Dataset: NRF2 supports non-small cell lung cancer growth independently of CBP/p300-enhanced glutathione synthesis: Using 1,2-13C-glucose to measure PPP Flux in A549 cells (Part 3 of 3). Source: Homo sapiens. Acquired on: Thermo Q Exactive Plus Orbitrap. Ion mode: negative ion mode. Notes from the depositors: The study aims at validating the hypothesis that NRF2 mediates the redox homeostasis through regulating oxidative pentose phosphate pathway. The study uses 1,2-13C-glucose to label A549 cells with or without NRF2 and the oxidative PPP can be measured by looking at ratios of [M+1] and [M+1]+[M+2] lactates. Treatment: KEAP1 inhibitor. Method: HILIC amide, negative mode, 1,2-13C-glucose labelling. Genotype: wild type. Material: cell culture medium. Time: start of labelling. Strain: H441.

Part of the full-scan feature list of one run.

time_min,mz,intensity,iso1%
0.13,83.024,8.8e5,-
0.13,143.035,4.9e5,-
0.13,157.051,4.5e5,-
0.13,128.011,4.3e5,-
0.13,122.035,3.2e5,-
0.13,156.030,2.2e5,-
0.13,170.046,2.2e5,-
0.13,154.027,1.7e5,-
0.13,124.050,1.5e5,-
0.13,168.030,1.3e5,-
0.14,105.988,1.1e6,-
0.14,85.998,6.4e5,-
0.14,115.920,4.1e5,16
0.14,162.913,3.6e5,-
0.14,135.894,2.9e5,-
0.14,179.036,1.6e5,-
0.14,114.935,9.8e5,-
0.14,136.891,7.9e5,-
0.14,123.901,5.1e5,-
0.14,232.975,2.1e5,-
0.14,75.007,1.8e5,-
0.14,112.998,1.7e5,-
0.14,143.990,1.3e5,-
0.14,66.008,1.1e5,-
0.14,137.023,1.0e5,-
0.14,147.945,9.7e4,-
0.14,213.055,8.7e4,-
0.14,201.957,6.8e4,-
0.15,127.000,1.1e6,-
0.15,117.927,8.5e5,-
0.15,73.028,7.7e5,-
0.15,159.938,5.5e5,-
0.15,100.932,5.1e5,-
0.15,146.907,3.5e5,-
0.15,156.944,2.5e5,-
0.15,259.936,2.3e5,-
0.15,176.842,2.1e5,-
0.15,60.019,1.9e5,-
0.15,112.014,1.9e5,-
0.15,125.042,1.6e5,-
